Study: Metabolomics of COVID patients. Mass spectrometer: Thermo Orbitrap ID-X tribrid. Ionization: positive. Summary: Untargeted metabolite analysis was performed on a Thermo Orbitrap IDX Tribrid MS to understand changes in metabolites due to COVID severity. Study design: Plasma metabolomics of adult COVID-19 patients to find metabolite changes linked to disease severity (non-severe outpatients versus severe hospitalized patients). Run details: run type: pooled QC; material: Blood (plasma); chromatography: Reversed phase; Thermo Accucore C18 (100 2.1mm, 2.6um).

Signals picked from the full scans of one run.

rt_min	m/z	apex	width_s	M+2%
5.77	293.0891	1.2e6	17	-
5.77	263.1390	9.0e5	5	-
5.77	233.1133	6.7e5	112	-
5.79	217.0819	1.7e6	107	-
5.79	294.0958	9.2e5	25	-
5.79	235.1076	1.5e5	4	-
5.80	247.0924	9.4e5	129	-
5.80	348.2380	1.8e5	5	-
5.80	127.0755	1.5e5	7	-
5.82	253.1646	3.2e5	4	-
5.83	191.1026	1.4e6	309	-
5.83	275.1466	3.7e5	5	-
5.83	366.2058	1.8e5	7	-
5.86	219.1128	1.2e6	6	-
5.86	202.0863	9.5e5	5	-
5.86	269.9742	1.5e5	9	-
5.87	340.0313	1.5e5	7	-
5.88	235.0852	6.4e5	6	-
5.88	232.0275	5.6e5	22	-
5.88	224.0837	2.4e5	5	-
5.89	160.1332	1.1e6	6	-
5.89	114.1279	7.8e5	6	-
5.89	289.1260	3.8e5	4	-
5.89	153.1274	2.6e5	5	-
5.89	237.0966	1.3e6	353	-
5.90	120.0557	5.1e5	5	-
5.90	151.0211	3.5e5	5	-
5.91	254.0594	1.8e5	8	-
5.91	99.0918	1.6e5	6	-
5.92	177.0912	1.6e5	8	-
5.93	235.0812	1.6e5	7	-
5.94	365.1569	4.5e5	4	-
5.94	430.0913	2.6e5	7	-
5.95	183.0777	6.7e5	6	-
5.95	413.1413	6.6e5	5	-
5.95	372.2589	3.3e5	5	-
5.95	178.0840	1.7e5	7	-
5.96	177.0907	1.7e5	6	-
5.97	238.0994	4.1e5	6	-
5.98	348.0137	1.5e5	45	-
5.99	293.0889	1.4e6	18	-
5.99	340.0312	1.5e5	38	-
6.00	340.1754	1.7e5	4	-
6.01	152.0706	7.3e5	27	-
6.01	190.0673	3.6e5	5	-
6.01	379.1363	3.1e5	4	-
6.01	386.2383	1.7e5	6	-
6.02	319.1654	8.0e5	5	-
6.02	638.1001	1.6e5	2	-
6.03	131.0856	2.8e5	17	-
6.03	387.7289	1.5e5	8	-
6.03	235.1070	1.4e5	16	-
6.04	235.0853	7.7e5	9	-
6.05	196.0846	1.6e5	6	-
6.07	130.0499	4.7e5	104	-
6.08	175.0313	1.3e6	120	-
6.11	250.1801	1.7e6	6	-
6.12	294.0958	8.0e5	4	-
6.12	265.2035	4.5e5	4	-
6.12	286.1802	2.3e5	6	-
6.12	232.1696	1.7e5	9	-
6.12	237.0993	1.7e5	3	-
6.13	159.0764	1.4e6	26	-
6.13	377.1090	1.3e6	6	-
6.13	312.0649	6.1e5	5	-
6.13	338.1500	2.6e5	6	-
6.13	246.1850	1.4e5	6	-
6.13	293.0886	1.1e6	13	-
6.13	332.0483	2.5e5	91	-
6.14	266.1652	5.7e5	7	-
6.14	272.1855	1.9e5	5	-
6.15	166.0260	1.7e6	62	-
6.15	235.1035	2.4e5	7	-
6.16	294.0957	7.7e5	3	-
6.16	215.1254	3.3e5	5	-
6.16	86.0602	2.4e5	67	-
6.16	300.1472	1.7e5	6	-
6.17	201.0870	3.5e5	69	-
6.18	355.1597	1.1e6	6	-
6.18	217.0384	3.3e5	9	-
6.18	235.1074	2.0e5	9	-
6.18	393.1067	1.9e5	5	-
6.18	400.2175	1.7e5	6	-
6.20	235.0854	7.7e5	13	-
6.20	393.1155	3.3e5	6	-
6.20	197.0569	3.1e5	7	-
6.20	262.1187	2.9e5	3	-
6.22	217.0819	1.8e6	29	-
6.22	246.1238	2.0e5	7	-
6.23	98.9844	4.9e5	107	-
6.23	334.1397	2.0e5	6	-
6.24	146.0600	9.7e5	5	-
6.24	294.0957	7.6e5	6	-
6.24	569.2413	2.4e5	5	-
6.24	248.0230	1.8e5	5	-
6.25	156.1019	4.5e5	5	-
6.25	198.0736	2.2e5	4	-
6.25	564.2859	2.0e5	4	-
6.25	139.0754	1.6e5	6	-
6.25	235.0779	1.6e5	17	-
6.25	170.1175	1.5e5	3	-
6.26	130.0863	6.7e5	6	-
6.26	70.9806	4.5e5	33	-
6.26	243.1340	1.9e5	6	-
6.27	475.2602	1.6e5	8	-
6.30	293.0884	1.3e6	11	-
6.30	130.9652	6.7e5	50	-
6.31	276.1264	2.7e5	5	-
6.33	293.1208	1.6e5	18	-
6.34	87.0806	2.6e5	34	-
6.35	194.0811	2.7e5	4	-
6.36	538.7853	1.8e5	6	-
6.36	559.8056	1.6e5	4	-
6.38	147.1128	3.0e5	126	-
6.38	203.0663	1.6e5	22	-
6.39	293.1078	1.4e6	7	-
6.39	235.0995	1.2e6	148	-
6.39	255.0564	6.2e5	5	-
6.39	108.0445	1.9e5	7	-
6.39	84.9612	1.9e5	5	-
6.39	299.1171	1.8e5	7	-
6.40	276.0414	1.5e6	4	-
6.40	264.1958	1.2e6	6	-
6.40	131.0816	7.8e5	88	-
6.40	255.0594	3.1e5	4	-
6.40	313.1329	2.8e5	6	-
6.41	156.0113	4.2e5	4	-
6.42	332.2069	3.1e5	4	-
6.42	338.0119	2.7e5	5	-
6.43	171.5251	2.1e5	5	-
6.43	293.1170	2.1e5	6	-
6.43	173.5357	1.8e5	6	-
6.43	271.1291	1.5e5	7	-
6.44	293.0891	1.1e6	12	-
6.44	235.0854	8.6e5	19	-
6.45	116.0707	4.6e5	218	-
6.45	153.0546	4.1e5	6	-
6.45	88.0395	3.3e5	30	-
6.45	319.1727	1.7e5	4	-
6.46	294.0957	8.7e5	12	-
6.46	177.0912	1.6e5	24	-
6.47	402.2696	1.7e5	3	-
6.47	160.0604	1.7e6	3	-
6.47	293.0895	1.4e6	8	-
6.47	205.0908	8.2e5	4	-
6.47	198.1277	7.1e5	6	-
6.47	409.1833	3.6e5	6	-
6.47	416.2853	1.8e5	6	-
6.47	173.5364	1.6e5	3	-
6.49	293.1078	1.1e6	30	-
6.49	284.1857	4.7e5	6	-
6.49	251.1024	1.5e5	4	-
6.50	444.2226	4.7e5	5	-
6.50	328.1966	1.6e5	6	-
6.50	281.1134	1.5e5	8	-
6.51	333.1519	3.3e5	4	-
6.52	212.0804	3.3e5	5	-
6.52	235.0813	2.0e5	15	-
6.52	266.1022	1.9e5	8	-
6.52	182.0812	1.4e5	18	-
6.53	385.2066	1.3e6	5	-
6.54	276.1229	1.6e5	6	-
6.55	235.0979	1.1e6	21	-
6.55	173.0921	6.9e5	166	-
6.55	423.1625	2.0e5	5	-
6.55	372.0232	1.5e5	19	-
6.57	294.0958	7.6e5	22	-
6.57	279.1704	2.3e5	4	-
6.58	217.1210	1.9e5	5	-
6.58	235.1035	2.2e5	18	-
6.59	293.0889	1.2e6	10	-
6.59	159.0764	1.2e6	41	-
6.59	242.1539	1.5e5	6	-
6.60	256.0151	1.3e6	5	51
6.60	245.1495	6.0e5	6	-
6.61	272.1856	3.9e5	5	-
6.62	149.0233	6.3e5	360	-
6.64	231.0877	8.4e5	4	-
6.64	530.7878	5.1e5	7	-
6.64	302.1962	2.1e5	6	-
6.66	408.1251	1.6e5	4	-
6.67	613.2673	3.7e5	5	-
6.67	477.1689	2.9e5	5	-
6.67	608.3124	2.1e5	6	-
6.67	235.1055	1.7e5	5	-
6.68	189.1022	1.6e5	4	-
6.69	415.2535	2.3e5	6	-
6.69	181.0835	1.5e5	6	-
6.69	315.1201	1.5e5	3	-
6.70	160.0604	1.8e6	11	-
6.70	88.9528	3.0e5	44	-
6.71	100.0759	5.3e5	11	-
6.71	437.1417	1.9e5	7	-
6.72	121.0285	1.3e6	7	-
6.72	256.1099	1.1e6	5	30
6.72	238.0994	4.6e5	6	-
6.72	171.0665	3.2e5	5	-
6.72	95.0857	2.5e5	6	-
6.72	235.1048	2.4e5	2	-
6.72	218.0425	2.1e5	7	-
6.72	280.0130	1.8e5	6	-
6.72	441.1820	1.5e5	5	-
6.72	196.0604	1.3e6	8	-
6.72	399.1860	7.1e5	6	-
6.72	219.0701	3.4e5	4	-
6.72	240.1495	2.2e5	7	-
6.74	70.9807	5.1e5	24	-
6.74	250.1801	3.9e5	6	-
6.74	262.1108	1.9e5	6	-
6.74	235.1077	1.5e5	5	-
6.75	111.1170	2.5e5	4	-
6.79	211.1442	3.3e5	7	-
6.82	275.2119	6.7e5	7	-
6.82	84.9611	2.0e5	2	-
6.82	444.2226	1.6e5	7	-
6.83	307.0789	2.4e5	8	-
6.83	249.0757	2.3e5	8	-
6.84	369.0491	2.0e5	8	-
6.85	293.0884	1.1e6	23	-
6.85	347.1236	2.0e5	4	-
6.86	160.0604	1.6e6	3	-
6.86	580.0944	2.4e5	64	-
6.86	137.0598	1.5e5	7	-
6.87	217.1071	1.9e5	6	-
6.87	409.1159	1.7e5	5	-
6.88	120.9795	1.5e5	4	-
6.89	235.0854	8.5e5	12	-
6.92	160.0604	1.5e6	7	-
6.92	156.1383	3.0e5	5	-
6.93	294.0957	6.4e5	9	-
6.93	227.1040	5.0e5	5	-
6.93	453.2094	2.0e5	4	-
6.93	215.0227	1.7e5	7	-
6.93	173.5355	1.5e5	24	-
6.93	72.0810	1.4e5	3	-
6.94	407.7337	1.5e5	4	-
6.95	120.0809	1.8e5	7	-
6.96	101.0085	9.1e5	76	-
6.96	166.0862	1.7e5	6	-
6.96	276.0753	1.7e5	6	-
6.97	293.1076	7.8e5	10	-
6.97	301.1369	3.2e5	7	-
6.97	241.0682	1.9e5	5	-
6.97	88.0395	3.2e5	21	-
6.97	91.0392	1.9e5	17	-
6.97	203.0591	1.8e5	6	-
6.97	235.1078	1.5e5	8	-
6.98	441.1819	1.7e6	5	34
6.98	451.2148	1.6e6	5	-
6.98	446.2594	1.3e6	6	-
6.98	235.0859	8.1e5	14	-
6.98	429.2329	6.7e5	6	-
7.01	234.0938	2.8e5	6	-
7.02	315.0675	1.9e5	13	-
7.02	211.1441	1.9e5	6	-
7.03	303.0293	1.4e6	5	-
7.03	293.0890	9.2e5	39	-
7.03	605.0512	3.9e5	5	31
7.03	304.0273	2.7e5	5	-
7.04	251.0227	2.1e5	11	-
7.04	377.1782	1.6e5	4	-
7.05	278.1423	1.9e5	6	-
7.05	74.0603	1.6e5	18	-
7.06	162.9914	2.1e5	49	-
7.07	235.0860	6.8e5	2	-
7.09	178.0355	4.3e5	5	-
7.10	293.1077	7.3e5	18	-
7.10	151.0754	1.7e5	9	-
7.11	221.0785	5.0e5	4	-
7.11	163.0754	2.8e5	4	-
7.11	199.0965	2.4e5	6	-
7.11	283.0490	2.0e5	4	-
7.12	160.0604	1.5e6	68	-
7.12	170.1176	4.6e5	5	-
7.12	125.0598	2.5e5	7	-
7.12	128.1071	1.8e5	6	-
7.12	210.1101	1.4e5	4	-
7.12	120.9791	1.5e5	20	-
7.12	340.0312	1.5e5	33	-
7.13	313.1549	2.5e5	6	-
7.14	217.0820	1.8e6	179	-
7.14	101.0085	9.6e5	11	-
7.15	461.2423	1.5e5	6	-
7.16	235.0788	1.5e5	7	-
7.17	344.2067	6.8e5	6	-
7.17	241.0832	1.7e5	6	-
7.18	465.1942	1.0e6	7	-
7.18	460.2388	7.0e5	6	-
7.18	235.0866	6.3e5	6	-
7.18	443.2121	3.1e5	6	-
7.18	318.1813	1.7e5	7	-
7.19	166.0260	1.4e6	49	-
7.21	196.0604	4.7e5	27	-
7.21	120.1020	3.1e5	59	-
7.22	294.1601	9.5e5	6	-
7.23	235.0853	8.7e5	15	-
7.23	130.9652	5.4e5	55	-
7.23	136.9541	2.2e5	30	-
7.23	181.0859	1.6e5	4	-
7.24	167.0703	7.5e5	5	-
7.24	139.0754	1.4e5	5	-
7.25	294.0958	5.9e5	25	-
7.25	207.0628	1.8e5	5	-
7.25	121.0285	1.7e5	20	-
7.26	293.1075	7.9e5	21	-
7.26	312.1166	2.3e5	5	-
7.27	498.2333	7.9e5	7	-
7.27	352.1654	3.0e5	6	-
7.27	330.2276	1.7e5	9	-
7.28	293.0885	7.7e5	20	-
7.28	281.1053	2.5e5	6	-
7.29	105.0336	3.9e5	5	-
7.29	201.0870	2.5e5	29	-
7.29	281.0333	2.1e5	4	-
7.30	304.2119	1.4e6	6	-
7.30	120.0809	1.6e5	10	-
7.31	490.1529	4.9e5	4	-
7.31	179.0702	3.6e5	5	-
7.31	219.0627	1.7e5	6	-
7.31	174.1277	1.6e5	9	-
7.32	481.2618	1.3e6	6	-
7.32	476.3065	1.2e6	6	-
7.32	131.0816	5.4e5	150	-
7.32	249.1170	3.0e5	6	-
7.34	459.2798	6.4e5	6	-
7.34	308.1086	1.9e5	4	-
7.35	267.9791	1.9e5	6	-
7.36	283.0078	6.3e5	6	101
7.36	265.9811	2.0e5	6	-
7.37	101.0085	1.0e6	13	-
7.37	190.0498	4.2e5	17	-
7.38	293.0892	7.4e5	20	-
7.38	495.2411	6.9e5	5	-
7.38	490.2857	4.9e5	5	-
7.38	179.0637	4.1e5	7	-
7.38	143.1067	3.1e5	5	-
7.39	473.2591	2.9e5	5	-
7.39	256.1066	2.0e5	5	-
7.41	274.2014	3.0e5	11	-
7.41	157.1335	1.5e5	5	-
7.42	257.1496	1.1e6	6	-
7.42	101.0085	9.8e5	8	-
7.44	102.0551	1.8e6	10	-
7.44	70.9806	5.7e5	40	-
7.44	84.9610	2.7e5	13	-
7.46	538.7813	1.5e5	7	-
7.47	409.1791	2.6e5	4	-
7.48	294.0957	5.2e5	39	-
7.49	235.0854	8.8e5	16	-
7.52	293.1079	6.9e5	36	-
7.52	438.2345	1.7e5	5	-
7.52	344.0140	4.2e5	257	-
7.52	143.1067	3.2e5	6	-
7.52	372.0229	1.7e5	6	-
7.52	337.0147	1.5e5	30	-
7.53	101.0085	9.6e5	2	-
7.53	206.0812	6.4e5	10	-
7.53	293.1143	2.0e5	4	-
7.56	136.9541	2.2e5	17	-
7.56	141.0911	2.0e5	11	-
7.56	487.2383	1.5e5	6	-
7.57	102.0551	1.7e6	5	-
7.57	509.2204	4.5e5	6	-
7.57	167.0703	2.0e5	21	-
7.58	109.1013	1.1e6	2	-
7.58	101.0085	9.9e5	8	-
7.58	504.2649	3.7e5	6	-
7.58	181.0835	2.3e5	5	-
7.59	130.9653	5.1e5	134	-
7.59	197.0784	3.6e5	5	-
7.59	302.0197	3.2e5	254	-
7.59	445.2423	2.7e5	7	-
7.59	218.0853	1.7e5	11	-
7.59	189.1121	1.6e5	5	-
7.60	203.1278	2.1e5	4	-
7.60	171.1015	1.6e5	4	-
7.60	263.0964	1.5e5	6	-
7.61	221.0122	2.3e5	5	-
7.61	176.0706	1.6e5	5	-
7.61	94.0653	1.6e5	6	-
7.62	194.0811	2.3e5	5	-
7.63	235.0811	2.4e5	11	-
7.63	127.1118	2.3e5	5	-
7.64	167.1043	7.2e5	5	-
7.64	393.1518	1.6e5	6	-
7.65	229.0748	3.6e5	6	-
7.65	144.9921	2.9e5	85	-
7.65	95.0857	2.4e5	13	-
7.65	316.1116	1.9e5	5	-
7.67	297.0282	1.6e5	17	-
7.68	146.0601	8.3e5	6	-
7.68	525.2881	3.4e5	6	-
7.68	520.3327	3.0e5	6	-
7.68	503.3062	2.4e5	5	-
7.68	120.9794	2.3e5	18	-
7.68	335.1491	1.6e5	8	-
7.68	271.1303	1.6e5	5	-
7.69	149.0597	1.8e5	17	-
7.69	293.0880	4.8e5	4	-
7.69	134.0449	3.4e5	162	-
